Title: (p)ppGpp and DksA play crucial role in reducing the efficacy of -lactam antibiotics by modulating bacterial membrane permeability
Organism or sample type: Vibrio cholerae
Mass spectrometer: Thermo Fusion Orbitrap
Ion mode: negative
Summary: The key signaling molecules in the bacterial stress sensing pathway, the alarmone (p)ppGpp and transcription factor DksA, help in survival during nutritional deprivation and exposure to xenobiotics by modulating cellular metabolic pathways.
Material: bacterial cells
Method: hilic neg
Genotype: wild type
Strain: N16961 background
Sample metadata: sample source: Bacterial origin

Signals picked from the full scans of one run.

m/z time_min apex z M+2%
311.0986 2.50 6.4e4 1 -
146.9829 2.50 5.3e4 - -
333.0942 2.53 5.1e4 - -
257.0435 2.56 3.6e5 1 32
279.0391 2.59 4.0e5 1 33
201.1132 2.59 5.3e4 1 -
135.0311 2.62 8.1e5 1 -
243.0624 2.62 1.4e5 1 -
171.9468 2.62 7.1e4 - -
118.9181 2.62 4.9e4 - -
171.0079 2.62 4.7e4 - -
324.0951 2.71 3.8e5 1 -
302.0663 2.71 2.9e5 1 32
274.0935 2.74 2.5e6 1 1
310.0701 2.74 2.8e5 1 33
337.0891 2.74 1.7e5 1 -
374.0187 2.74 1.1e5 1 -
549.1941 2.74 1.1e5 1 -
348.0260 2.77 6.4e4 1 34
312.0952 2.77 5.8e4 1 -
128.9594 2.80 8.9e4 - -
326.1108 2.80 8.7e4 - -
118.9306 2.80 6.8e4 - -
131.0348 2.86 9.4e4 - -
218.1034 2.88 2.0e6 1 -
300.1818 2.88 6.0e5 1 -
160.0614 2.88 4.0e5 - -
254.0802 2.88 2.2e5 - -
231.1351 2.88 1.3e5 1 -
256.0773 2.88 6.7e4 - -
362.0843 2.88 5.1e4 - -
450.3591 2.91 4.3e6 1 4
436.3434 2.91 1.2e6 1 4
433.3437 2.91 4.3e5 1 -
137.0355 2.91 3.6e5 - -
426.3146 2.91 2.9e5 1 34
188.0928 2.91 1.7e5 - -
116.0351 2.91 1.5e5 - -
75.0086 2.91 1.4e5 - -
412.2990 2.91 1.4e5 1 35
402.2702 2.91 1.0e5 1 66
74.0246 2.91 9.0e4 - -
419.3284 2.91 8.8e4 1 -
444.2467 2.91 5.3e4 1 -
201.9679 2.91 5.2e4 - -
288.1567 2.91 4.9e4 - -
128.0352 2.94 2.2e6 1 -
146.0457 2.94 1.9e6 1 -
177.0404 2.94 5.7e5 1 -
187.0975 2.94 5.3e5 - -
217.1194 2.94 2.2e5 1 -
171.0298 2.94 2.1e5 1 -
187.0724 2.94 1.3e5 - -
87.0086 2.94 1.2e5 - -
132.0301 2.94 1.2e5 - -
258.1461 2.94 1.1e5 - -
359.1250 2.94 9.6e4 - -
135.0298 2.94 9.1e4 - -
283.0686 2.94 9.1e4 - -
149.0454 2.94 7.9e4 - -
614.2733 2.94 6.3e4 2 -
274.1411 2.94 5.1e4 - -
102.0195 2.94 5.0e4 - -
93.0456 2.94 4.7e4 - -
422.3279 2.97 9.4e6 1 4
408.3122 2.97 2.3e6 1 -
405.3126 2.97 8.2e5 1 -
398.2834 2.97 6.7e5 1 31
394.2965 2.97 4.9e5 1 -
127.0399 2.97 2.8e5 - -
384.2677 2.97 2.8e5 1 30
391.2969 2.97 1.8e5 - -
105.0192 2.97 1.6e5 - -
227.1402 2.97 6.1e4 1 -
208.9858 2.97 5.9e4 - -
173.0567 2.97 5.7e4 - -
381.2682 2.97 5.0e4 - -
374.2389 3.00 2.0e5 1 64
374.3278 3.06 1.1e5 - -
96.9696 3.06 6.6e4 - -
215.0674 3.09 5.7e5 1 1
101.0606 3.09 7.3e4 - -
134.8945 3.12 4.4e5 - -
136.8915 3.12 1.3e5 - -
110.0358 3.12 1.2e5 1 -
159.0297 3.12 6.3e4 - -
173.0818 3.21 9.0e4 1 -
158.9889 3.21 7.2e4 - -
303.0503 3.27 2.2e5 - -
116.9284 3.33 2.1e5 - -
218.1034 3.33 8.7e4 - -
305.0474 3.42 7.2e4 - -
237.0916 3.48 5.3e4 1 -
228.9078 3.53 4.8e4 - -
117.0192 3.56 3.0e6 1 1
73.0293 3.56 2.7e5 1 -
273.0020 3.56 7.4e4 1 8
190.9519 3.56 7.4e4 - -
99.0086 3.56 7.3e4 - -
267.0737 3.62 9.3e5 1 -
